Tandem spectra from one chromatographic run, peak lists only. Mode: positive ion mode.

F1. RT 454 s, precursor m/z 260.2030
```
159.9683 : 999
176.9836 : 527
201.1126 : 478
153.9527 : 406
85.0295 : 400
102.9446 : 388
84.9624 : 357
158.9780 : 291
208.1027 : 291
202.9989 : 285
116.9675 : 224
175.0095 : 218
87.0992 : 212
192.0818 : 212
```

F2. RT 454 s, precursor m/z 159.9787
```
120.0445 : 999
100.9679 : 491
113.1026 : 491
130.0352 : 440
117.0602 : 406
84.9581 : 390
121.9651 : 322
113.1189 : 305
96.0126 : 254
77.9603 : 152
```

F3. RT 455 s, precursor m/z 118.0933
```
105.0375 : 999
96.5293 : 318
90.5748 : 151
104.2459 : 136
```

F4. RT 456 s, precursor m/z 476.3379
```
459.2823 : 999
177.1124 : 360
133.0882 : 305
460.2741 : 244
221.1370 : 209
415.2473 : 158
87.0459 : 154
371.2260 : 141
415.2648 : 141
283.1716 : 121
178.1297 : 110
177.1013 : 107
327.1917 : 106
476.3353 : 96
```

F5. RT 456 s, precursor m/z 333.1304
```
260.0915 : 999
168.0799 : 614
217.0963 : 329
214.0865 : 247
196.0759 : 194
170.0983 : 184
154.0623 : 173
178.0658 : 142
186.0917 : 136
180.0820 : 119
196.0977 : 108
261.0974 : 100
154.0745 : 87
169.0816 : 86
```

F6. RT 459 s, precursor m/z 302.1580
```
167.0821 : 999
239.1747 : 809
209.0996 : 761
230.8694 : 619
81.0463 : 602
180.0946 : 602
218.8558 : 571
130.0561 : 555
182.0908 : 539
226.0591 : 539
84.0477 : 523
218.1543 : 523
257.1840 : 523
128.0631 : 508
```

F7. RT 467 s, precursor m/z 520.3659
```
503.3070 : 999
503.3300 : 364
177.1124 : 315
133.0844 : 233
504.3073 : 203
459.2823 : 167
221.1413 : 131
503.3662 : 116
265.1616 : 115
154.0833 : 98
371.2370 : 92
239.1793 : 69
510.4870 : 68
408.1531 : 66
```

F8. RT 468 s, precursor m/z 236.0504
```
125.0009 : 999
152.9936 : 433
176.9855 : 416
149.0160 : 291
153.0135 : 291
227.0430 : 291
126.0030 : 283
146.1058 : 258
159.0674 : 258
190.9674 : 258
71.0850 : 250
117.9580 : 241
197.0054 : 241
177.0568 : 233
```

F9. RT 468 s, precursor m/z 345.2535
```
95.0595 : 999
301.2469 : 763
301.7462 : 459
271.7058 : 452
301.2664 : 364
311.0198 : 304
132.1032 : 277
216.9823 : 263
298.0296 : 250
114.0979 : 236
217.1357 : 236
150.0249 : 230
164.9162 : 223
184.0751 : 216
```

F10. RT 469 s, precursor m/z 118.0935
```
113.9616 : 999
106.0164 : 653
114.9826 : 500
108.9125 : 442
104.9708 : 365
107.0450 : 307
97.9286 : 231
83.9719 : 192
105.0132 : 192
```

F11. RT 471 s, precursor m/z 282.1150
```
120.0804 : 999
218.0816 : 585
200.0682 : 324
103.0549 : 289
190.0867 : 211
246.0744 : 164
236.0891 : 138
201.0585 : 120
237.0927 : 117
172.0811 : 114
104.0563 : 88
128.0470 : 88
219.0814 : 84
191.0854 : 81
```

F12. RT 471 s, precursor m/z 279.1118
```
149.0234 : 999
200.0719 : 716
179.0044 : 636
176.9845 : 599
120.0818 : 586
218.0835 : 540
103.0540 : 466
279.1117 : 313
201.0464 : 290
135.9450 : 253
205.0152 : 250
236.0328 : 247
219.0481 : 240
236.0932 : 237
```

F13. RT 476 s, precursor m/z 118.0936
```
105.0493 : 999
90.9482 : 631
95.0923 : 289
```

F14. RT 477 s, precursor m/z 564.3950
```
547.3338 : 999
133.0856 : 416
548.3411 : 327
177.1098 : 188
265.1758 : 185
291.0369 : 137
459.2773 : 134
388.9977 : 125
260.1754 : 108
493.7035 : 105
90.0613 : 102
277.2396 : 102
319.3987 : 102
353.1014 : 102
```

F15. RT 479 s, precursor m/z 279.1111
```
149.0231 : 999
176.9843 : 684
219.0590 : 550
153.9567 : 403
135.9451 : 264
173.0521 : 255
194.9946 : 255
148.9890 : 244
203.0000 : 241
136.9501 : 236
177.9809 : 216
205.0165 : 210
102.9434 : 201
219.0222 : 199
```

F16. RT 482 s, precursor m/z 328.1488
```
326.1659 : 999
326.1790 : 985
89.0581 : 840
124.0585 : 594
178.0318 : 521
216.9372 : 507
96.0441 : 463
253.1297 : 463
267.0952 : 463
79.0536 : 449
108.0468 : 435
139.0615 : 435
268.9824 : 435
98.0968 : 420
```

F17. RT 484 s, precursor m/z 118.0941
```
105.0390 : 999
103.0529 : 826
87.0021 : 768
113.9644 : 749
112.9659 : 538
102.1001 : 519
91.0563 : 461
85.1120 : 211
98.0953 : 211
```

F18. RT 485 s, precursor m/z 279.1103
```
149.0216 : 999
201.0477 : 767
176.9838 : 520
178.9986 : 475
219.0589 : 310
194.9986 : 299
135.9471 : 273
173.0518 : 224
237.0315 : 213
209.0931 : 209
158.9766 : 202
149.0530 : 198
153.9512 : 191
172.0202 : 187
```

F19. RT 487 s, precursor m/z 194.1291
```
135.0417 : 999
107.0494 : 785
135.0618 : 482
133.0612 : 397
136.0481 : 307
106.0749 : 222
136.0678 : 175
130.0491 : 149
96.0486 : 132
137.0541 : 132
149.1356 : 132
165.0302 : 132
167.9754 : 132
107.0688 : 128
```

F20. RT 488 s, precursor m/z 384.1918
```
238.0979 : 999
239.1016 : 264
183.0920 : 154
135.0803 : 120
147.0771 : 85
210.1040 : 59
211.0845 : 55
130.0508 : 49
134.0711 : 47
240.1052 : 44
182.0834 : 41
84.0453 : 41
```

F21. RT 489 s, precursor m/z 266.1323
```
137.0733 : 999
175.0813 : 818
130.0475 : 375
92.0471 : 369
136.0612 : 362
98.0594 : 349
93.0527 : 248
200.0531 : 241
179.0566 : 235
91.0533 : 228
115.0548 : 228
155.0559 : 228
175.1351 : 228
143.0247 : 221
```

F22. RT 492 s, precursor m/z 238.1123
```
182.0835 : 999
154.9415 : 943
179.0758 : 833
210.1060 : 777
133.0426 : 721
183.0975 : 721
146.0577 : 666
116.9460 : 629
137.0631 : 592
170.0391 : 592
180.0720 : 592
210.1171 : 592
124.0397 : 574
197.1279 : 574
```

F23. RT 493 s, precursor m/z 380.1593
```
223.0864 : 999
255.0798 : 897
238.0953 : 684
177.0863 : 479
380.1622 : 452
250.0900 : 329
204.0766 : 322
121.0656 : 315
167.0733 : 315
322.1404 : 267
145.0917 : 246
241.2316 : 240
251.1293 : 240
86.0978 : 233
```

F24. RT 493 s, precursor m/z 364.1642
```
255.0777 : 999
167.0754 : 554
184.0716 : 479
265.8917 : 411
256.0790 : 395
169.0465 : 336
251.0953 : 294
290.0966 : 285
212.2572 : 277
362.1858 : 269
133.1009 : 260
183.0982 : 260
152.0606 : 252
233.1640 : 252
```

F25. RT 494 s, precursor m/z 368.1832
```
222.0903 : 999
194.0992 : 382
223.0951 : 227
239.1167 : 157
203.0931 : 147
181.0669 : 144
305.1356 : 116
204.0821 : 101
193.0866 : 99
167.0878 : 91
358.0345 : 91
84.9609 : 85
238.0954 : 81
167.0719 : 70
```

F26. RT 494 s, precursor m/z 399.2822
```
184.0706 : 999
264.0980 : 909
266.1241 : 909
266.1085 : 765
137.0705 : 576
223.0904 : 576
380.1360 : 540
315.8758 : 531
133.0859 : 504
269.0965 : 486
236.0859 : 477
169.0648 : 459
121.0518 : 450
248.1069 : 450
```

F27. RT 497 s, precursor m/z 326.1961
```
249.0931 : 999
178.0766 : 353
221.0918 : 337
91.0533 : 262
267.1048 : 247
193.1002 : 223
324.1615 : 219
180.0992 : 200
267.1368 : 196
265.0839 : 188
286.9244 : 153
205.0959 : 149
223.1020 : 145
200.0510 : 141
```

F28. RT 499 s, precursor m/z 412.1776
```
222.0906 : 999
194.0935 : 830
267.0893 : 457
220.0764 : 400
223.0934 : 392
237.1059 : 380
193.0898 : 346
266.0818 : 304
221.0779 : 273
167.0877 : 207
283.1063 : 207
190.0724 : 200
310.0415 : 184
182.0986 : 181
```

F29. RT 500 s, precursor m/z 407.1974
```
261.1039 : 999
141.0569 : 319
233.1103 : 300
262.1718 : 262
376.1415 : 262
142.0607 : 257
226.8920 : 238
217.1033 : 233
117.0585 : 214
261.1256 : 214
242.0930 : 209
262.1033 : 200
391.9536 : 200
169.1002 : 171
```

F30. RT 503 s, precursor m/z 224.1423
```
165.0547 : 999
93.0690 : 500
91.0535 : 455
121.0646 : 355
79.0569 : 211
103.0565 : 151
122.0683 : 149
94.0729 : 130
163.0383 : 103
166.0603 : 77
181.9524 : 67
165.0322 : 60
121.0791 : 58
81.0698 : 57
```

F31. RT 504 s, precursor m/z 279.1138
```
149.0243 : 999
176.9845 : 515
153.9527 : 298
121.0304 : 261
219.0568 : 261
171.0378 : 239
177.9847 : 207
219.0994 : 196
179.0024 : 193
205.0258 : 177
236.0668 : 166
219.0324 : 161
173.0515 : 137
158.9747 : 132
```

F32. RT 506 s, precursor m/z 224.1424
```
165.0543 : 999
91.0542 : 899
93.0692 : 668
121.0633 : 381
166.0574 : 290
121.0745 : 176
102.0476 : 159
120.0532 : 136
155.9768 : 114
178.9521 : 105
92.0596 : 86
129.9897 : 86
202.0979 : 76
166.0781 : 74
```

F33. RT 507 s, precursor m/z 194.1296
```
135.0452 : 999
107.0486 : 294
105.0694 : 237
133.0672 : 162
137.0523 : 79
136.0702 : 75
109.0547 : 59
106.0527 : 57
133.1062 : 57
138.1045 : 57
190.0019 : 57
184.9693 : 55
107.9974 : 53
192.1433 : 53
```

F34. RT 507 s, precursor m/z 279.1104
```
219.0560 : 999
149.0317 : 856
153.9573 : 800
149.0196 : 698
176.9850 : 658
179.0029 : 566
173.0512 : 561
162.9648 : 382
94.0660 : 331
221.0067 : 326
190.9979 : 321
201.0464 : 311
136.9503 : 301
194.9921 : 290
```

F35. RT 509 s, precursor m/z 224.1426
```
165.0549 : 999
91.0536 : 754
93.0701 : 385
121.0651 : 144
120.0614 : 117
93.0814 : 113
122.0673 : 110
90.0479 : 106
166.0539 : 102
79.0549 : 93
94.0398 : 68
187.0173 : 62
104.0662 : 55
119.0495 : 55
```

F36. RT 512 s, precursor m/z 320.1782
```
191.1161 : 999
303.1380 : 377
191.1279 : 249
226.8923 : 219
258.9711 : 176
149.0646 : 154
286.9062 : 146
218.8716 : 141
161.0836 : 133
166.9828 : 133
221.9853 : 133
156.1424 : 129
192.1115 : 124
238.9166 : 124
```

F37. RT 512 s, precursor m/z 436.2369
```
162.0215 : 999
307.1675 : 972
290.1352 : 474
361.1828 : 376
204.1409 : 321
272.1247 : 286
84.0481 : 259
289.1623 : 212
194.0430 : 208
274.1066 : 188
187.1168 : 184
416.3024 : 176
309.0388 : 165
382.0250 : 157
```

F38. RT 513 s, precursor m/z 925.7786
```
136.0761 : 999
166.0869 : 493
140.0666 : 413
243.1494 : 364
118.0869 : 339
879.1118 : 296
275.0987 : 278
329.1484 : 259
293.1093 : 247
623.3690 : 234
725.5731 : 234
726.6596 : 234
632.1907 : 228
293.1500 : 222
```

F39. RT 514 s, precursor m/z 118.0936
```
90.0482 : 999
87.0035 : 908
103.0630 : 848
105.0390 : 696
111.9820 : 666
```

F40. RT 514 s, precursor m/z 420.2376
```
163.0714 : 999
274.1476 : 897
275.1439 : 874
402.2023 : 866
160.0745 : 850
256.1308 : 780
158.0594 : 726
103.0577 : 445
274.1688 : 445
106.0637 : 421
228.1396 : 421
130.0631 : 414
238.1232 : 406
210.1274 : 390
```

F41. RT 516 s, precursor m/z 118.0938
```
114.0456 : 999
113.9622 : 609
115.9614 : 439
76.0168 : 341
91.9906 : 341
99.9828 : 341
80.8769 : 292
87.9126 : 292
```

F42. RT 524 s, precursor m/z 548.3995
```
531.3400 : 999
531.3131 : 384
177.1087 : 194
316.9630 : 173
531.3791 : 173
470.3432 : 143
99.0893 : 139
132.0592 : 122
208.1114 : 122
318.9529 : 122
385.2573 : 122
487.1166 : 122
398.1758 : 119
424.8036 : 119
```

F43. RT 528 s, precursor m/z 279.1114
```
149.0240 : 999
176.9849 : 492
219.0590 : 425
136.9518 : 186
153.9590 : 160
194.9913 : 148
177.0014 : 132
158.9708 : 124
163.9786 : 122
201.0547 : 122
158.9824 : 118
95.0039 : 108
118.9801 : 108
165.9913 : 108
```

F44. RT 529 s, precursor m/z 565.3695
```
260.1067 : 999
104.0523 : 964
149.0757 : 500
129.1045 : 339
243.0816 : 295
187.1454 : 291
84.0828 : 274
167.0795 : 235
243.1017 : 235
426.2659 : 217
233.1516 : 209
167.1193 : 200
549.3461 : 182
551.3321 : 169
```

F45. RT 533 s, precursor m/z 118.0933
```
118.0960 : 999
87.0035 : 695
105.0398 : 651
113.9589 : 500
```

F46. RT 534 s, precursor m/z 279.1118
```
149.0230 : 999
219.0562 : 568
176.9847 : 454
153.9561 : 389
201.0470 : 361
238.0488 : 233
177.9863 : 219
133.9978 : 185
171.0350 : 176
220.0599 : 170
145.9660 : 162
136.9546 : 159
178.0767 : 156
196.0020 : 156
```

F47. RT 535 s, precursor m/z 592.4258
```
575.3619 : 999
89.0579 : 287
576.3774 : 287
133.0839 : 159
177.1112 : 156
221.1366 : 128
575.3965 : 123
576.3610 : 120
530.8455 : 115
353.1013 : 110
99.0835 : 108
398.8818 : 108
577.3726 : 105
521.0486 : 100
```

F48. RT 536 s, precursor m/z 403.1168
```
385.0769 : 999
313.1003 : 661
345.0819 : 657
313.0961 : 580
386.0799 : 517
385.1035 : 450
179.0485 : 441
230.1028 : 274
155.0511 : 265
180.0515 : 238
285.0960 : 230
295.0887 : 216
329.0912 : 211
314.1004 : 207
```

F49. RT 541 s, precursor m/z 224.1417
```
93.0699 : 999
91.0542 : 957
165.0561 : 891
121.0646 : 368
103.0534 : 307
200.9698 : 165
122.0665 : 145
119.0509 : 125
92.0558 : 113
166.0544 : 110
192.9930 : 83
202.9672 : 79
145.9892 : 76
162.0896 : 74
```

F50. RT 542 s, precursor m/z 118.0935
```
87.0042 : 999
92.0508 : 323
74.9382 : 307
104.9865 : 215
92.0670 : 184
103.8742 : 154
113.9246 : 138
```

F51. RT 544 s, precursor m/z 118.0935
```
105.0385 : 999
91.0592 : 351
84.8749 : 176
```

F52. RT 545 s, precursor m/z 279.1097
```
149.0229 : 999
219.0583 : 450
176.9882 : 338
202.0997 : 305
173.0537 : 261
118.0854 : 248
176.9853 : 211
169.0616 : 206
169.0693 : 206
169.0652 : 198
184.0865 : 193
179.0052 : 182
114.0255 : 171
246.0930 : 171
```

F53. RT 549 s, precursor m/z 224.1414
```
165.0557 : 999
93.0699 : 676
91.0549 : 600
121.0645 : 500
119.0488 : 367
121.0733 : 288
149.0280 : 125
92.0590 : 122
165.0826 : 119
181.0305 : 100
163.0792 : 98
151.0278 : 90
164.0503 : 90
92.0684 : 87
```

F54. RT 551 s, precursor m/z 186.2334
```
130.1561 : 999
134.9608 : 833
84.9607 : 666
150.9554 : 500
153.0551 : 385
96.0471 : 354
132.9649 : 354
146.9637 : 323
109.1011 : 312
102.9713 : 302
120.9561 : 302
122.9747 : 291
148.9487 : 281
155.0596 : 281
```

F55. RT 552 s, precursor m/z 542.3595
```
185.1001 : 999
498.3319 : 933
423.1316 : 299
499.3461 : 299
259.1098 : 227
239.1461 : 221
524.3104 : 221
327.1437 : 215
185.0879 : 203
377.8416 : 203
388.0748 : 203
485.7660 : 203
533.2551 : 197
214.1100 : 191
```

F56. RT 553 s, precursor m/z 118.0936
```
99.9506 : 999
90.9438 : 656
97.9922 : 343
```

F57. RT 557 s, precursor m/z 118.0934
```
92.0500 : 999
105.0430 : 648
110.9864 : 388
115.9449 : 388
91.9627 : 277
94.0086 : 241
```

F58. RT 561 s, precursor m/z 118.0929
```
113.9704 : 999
86.9521 : 644
72.9374 : 577
103.1003 : 555
77.0506 : 266
```

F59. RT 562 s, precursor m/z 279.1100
```
176.9871 : 999
149.0214 : 829
219.0650 : 374
84.9602 : 315
173.0507 : 265
219.0522 : 244
158.9748 : 225
100.9705 : 220
201.0487 : 199
194.9978 : 191
153.9625 : 151
171.0277 : 151
220.0573 : 143
185.0941 : 140
```

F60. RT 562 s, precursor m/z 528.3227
```
492.2672 : 999
370.1610 : 357
393.1887 : 263
392.1873 : 244
352.1481 : 199
277.2165 : 191
431.2130 : 183
449.2613 : 169
511.2904 : 160
493.2714 : 152
431.2281 : 147
410.1862 : 141
370.2083 : 138
371.1524 : 130
```

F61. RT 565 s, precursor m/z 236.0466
```
125.0059 : 999
175.0175 : 609
153.9552 : 476
91.0593 : 421
162.9671 : 359
163.1125 : 312
193.0222 : 297
194.9395 : 281
133.0797 : 273
140.1177 : 273
173.0787 : 265
175.0337 : 265
195.0335 : 265
108.9588 : 250
```

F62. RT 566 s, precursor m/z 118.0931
```
118.0948 : 999
96.0302 : 549
113.9638 : 188
105.0367 : 180
113.9802 : 172
96.9614 : 123
```

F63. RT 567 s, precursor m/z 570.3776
```
184.0741 : 999
552.3295 : 247
104.1065 : 239
534.3141 : 146
412.2108 : 108
570.3812 : 102
553.3082 : 86
185.0796 : 79
229.1415 : 74
369.2709 : 73
86.1027 : 70
125.0041 : 69
452.2554 : 67
184.1151 : 63
```

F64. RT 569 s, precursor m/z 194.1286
```
135.0427 : 999
107.0483 : 893
79.0563 : 317
89.0400 : 259
133.0681 : 251
105.0838 : 124
133.9251 : 124
108.0674 : 120
77.0372 : 113
158.9843 : 109
122.0614 : 102
103.0536 : 95
107.9608 : 95
118.9626 : 95
```

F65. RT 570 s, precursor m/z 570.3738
```
184.0738 : 999
412.2110 : 399
412.2376 : 209
552.3210 : 168
104.1074 : 157
420.9347 : 138
417.9437 : 134
184.0854 : 130
229.1537 : 130
325.9348 : 127
317.2055 : 123
380.7155 : 123
394.0627 : 123
186.0806 : 119
```

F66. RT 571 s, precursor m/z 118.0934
```
114.0463 : 999
115.0433 : 671
115.0647 : 671
105.0414 : 639
87.0064 : 508
115.9580 : 426
108.9524 : 197
103.9476 : 180
97.9831 : 164
```

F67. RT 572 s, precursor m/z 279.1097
```
176.9851 : 999
219.0490 : 364
219.0600 : 349
149.0223 : 305
179.0006 : 293
279.1118 : 270
153.9530 : 216
148.9929 : 206
201.0470 : 202
238.0477 : 202
173.0525 : 156
177.9852 : 131
154.0771 : 127
194.9935 : 125
```

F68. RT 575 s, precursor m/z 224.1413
```
165.0551 : 999
91.0540 : 806
93.0680 : 681
121.0655 : 305
119.0503 : 257
166.0576 : 216
122.0700 : 206
94.0742 : 155
92.0559 : 145
165.0697 : 137
79.0547 : 135
222.1084 : 107
184.9796 : 94
103.0558 : 92
```

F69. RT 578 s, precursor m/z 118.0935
```
114.0406 : 999
72.9400 : 894
108.0435 : 894
90.9584 : 709
102.0522 : 683
71.9316 : 552
```

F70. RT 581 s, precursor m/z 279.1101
```
176.9845 : 999
149.0235 : 824
219.0549 : 771
153.9558 : 488
149.0340 : 366
201.0488 : 358
179.0083 : 351
196.0012 : 290
194.9942 : 275
166.9880 : 267
136.9455 : 244
154.9548 : 240
236.0303 : 217
158.9631 : 183
```

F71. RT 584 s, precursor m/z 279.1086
```
176.9838 : 999
149.0223 : 739
219.0514 : 293
194.9958 : 257
153.9544 : 223
219.0672 : 175
93.0714 : 161
163.9749 : 155
237.0332 : 150
173.0637 : 144
178.9879 : 138
201.0477 : 138
173.0526 : 133
203.0020 : 133
```

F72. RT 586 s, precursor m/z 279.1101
```
149.0243 : 999
176.9805 : 716
219.0565 : 686
136.9513 : 310
158.9712 : 302
148.9887 : 291
173.0520 : 252
197.0115 : 220
194.9951 : 180
196.0032 : 162
120.9603 : 154
150.0240 : 154
149.0510 : 151
154.9634 : 143
```

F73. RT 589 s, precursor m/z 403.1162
```
385.0871 : 999
386.0824 : 694
93.0552 : 458
199.1620 : 388
283.1793 : 388
328.9542 : 388
361.0125 : 388
109.0771 : 364
217.8807 : 364
249.9830 : 364
321.1108 : 364
333.8618 : 364
149.1318 : 352
158.1015 : 352
```

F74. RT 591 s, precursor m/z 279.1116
```
176.9854 : 999
219.0549 : 888
149.0232 : 786
203.0000 : 604
201.0432 : 493
205.0089 : 444
205.0125 : 418
136.9528 : 409
196.0099 : 355
236.0340 : 320
173.0539 : 315
130.9812 : 289
135.9424 : 271
177.0090 : 258
```

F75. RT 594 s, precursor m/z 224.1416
```
165.0566 : 999
93.0703 : 571
121.0618 : 565
91.0537 : 511
165.0729 : 222
119.0489 : 166
81.0369 : 135
121.0825 : 129
79.0516 : 104
166.0596 : 96
131.9979 : 87
163.0450 : 87
173.9801 : 73
177.9357 : 71
```

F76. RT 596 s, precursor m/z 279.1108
```
149.0232 : 999
176.9851 : 848
219.0550 : 829
121.0267 : 500
236.0321 : 441
135.9469 : 286
238.0489 : 271
196.0009 : 267
133.0179 : 248
202.9977 : 224
165.9941 : 213
162.9687 : 209
149.0395 : 205
177.0021 : 197
```

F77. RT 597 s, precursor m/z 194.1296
```
135.0413 : 999
107.0486 : 561
133.0674 : 561
105.0705 : 452
135.0642 : 363
79.0603 : 165
89.0400 : 155
169.9293 : 141
118.9376 : 132
134.0704 : 132
171.9568 : 127
136.0541 : 122
192.1411 : 122
103.0536 : 118
```

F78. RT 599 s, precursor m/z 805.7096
```
350.1802 : 999
463.2651 : 659
251.1121 : 580
110.0705 : 491
788.4391 : 481
443.2397 : 422
275.1256 : 364
156.0768 : 340
251.1259 : 333
233.1264 : 295
136.0760 : 281
641.8221 : 261
675.3564 : 251
464.2670 : 244
```

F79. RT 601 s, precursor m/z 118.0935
```
108.0404 : 999
90.9044 : 741
102.9449 : 644
85.9586 : 387
```

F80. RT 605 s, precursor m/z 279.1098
```
149.0229 : 999
176.9837 : 742
158.9708 : 374
176.9946 : 302
219.0601 : 287
153.9572 : 235
205.0136 : 229
177.9800 : 202
173.0518 : 196
136.9527 : 181
203.0017 : 181
118.9446 : 166
135.9443 : 163
201.0496 : 163
```

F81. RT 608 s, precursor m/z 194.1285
```
135.0428 : 999
107.0488 : 442
133.0646 : 401
105.0716 : 330
106.9921 : 248
103.0490 : 204
136.0477 : 173
89.0375 : 170
79.0739 : 112
76.9311 : 109
121.0588 : 109
125.9411 : 109
136.0594 : 105
148.0719 : 105
```

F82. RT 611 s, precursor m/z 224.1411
```
93.0692 : 999
165.0533 : 777
121.0681 : 510
91.0545 : 442
165.0619 : 345
103.0505 : 215
103.0575 : 135
91.0671 : 128
119.0478 : 116
79.0540 : 109
164.9829 : 80
87.0635 : 78
166.0583 : 78
94.0754 : 76
```

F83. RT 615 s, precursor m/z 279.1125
```
149.0229 : 999
176.9841 : 763
219.0585 : 383
178.9996 : 304
135.9467 : 242
158.9708 : 239
177.9797 : 234
154.0757 : 220
196.0047 : 205
91.0540 : 177
177.9763 : 177
162.9656 : 172
171.9616 : 169
153.9568 : 158
```

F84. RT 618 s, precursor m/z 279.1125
```
149.0234 : 999
176.9866 : 541
219.0560 : 346
201.0460 : 317
153.9527 : 246
159.9712 : 189
135.9432 : 185
238.0458 : 164
148.9894 : 149
178.9970 : 149
114.9842 : 145
84.9605 : 124
118.9426 : 115
150.0260 : 103
```

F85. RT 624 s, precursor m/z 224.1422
```
165.0559 : 999
121.0644 : 652
91.0535 : 487
93.0721 : 214
119.0472 : 156
155.9732 : 154
105.0476 : 111
149.0159 : 99
93.0832 : 70
122.0563 : 70
135.1147 : 70
122.0360 : 66
169.9991 : 66
122.0651 : 64
```

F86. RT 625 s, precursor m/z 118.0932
```
106.0416 : 999
113.9605 : 441
115.8740 : 441
111.0025 : 294
```

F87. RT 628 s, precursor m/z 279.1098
```
176.9853 : 999
149.0215 : 650
279.1059 : 550
178.9993 : 465
135.9450 : 434
219.0563 : 347
153.9562 : 245
173.0534 : 213
148.9844 : 184
205.0178 : 181
202.9988 : 168
193.0479 : 158
200.0035 : 158
229.9270 : 147
```

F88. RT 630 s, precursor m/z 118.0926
```
86.0963 : 999
99.9475 : 999
105.0398 : 857
107.0244 : 857
111.9593 : 799
78.9501 : 770
102.0537 : 685
103.9819 : 656
80.9581 : 599
84.0518 : 514
103.8836 : 457
94.0130 : 371
83.8891 : 342
```

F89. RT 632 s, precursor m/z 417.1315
```
385.0867 : 999
399.0995 : 685
295.0925 : 564
92.0492 : 540
204.0459 : 532
267.1087 : 411
400.1033 : 411
313.0964 : 403
312.0950 : 379
309.0561 : 354
295.1163 : 306
334.0211 : 306
206.0516 : 282
285.8776 : 274
```

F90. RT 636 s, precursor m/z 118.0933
```
113.9633 : 999
94.9457 : 912
86.1105 : 717
77.0909 : 261
113.8559 : 261
```

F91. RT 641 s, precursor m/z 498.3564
```
199.1319 : 999
463.2818 : 153
463.2996 : 99
331.2123 : 84
199.1540 : 78
89.0603 : 70
109.0978 : 69
81.0697 : 60
183.1395 : 51
464.2803 : 49
253.0979 : 46
200.1387 : 45
343.7801 : 45
184.0916 : 44
```
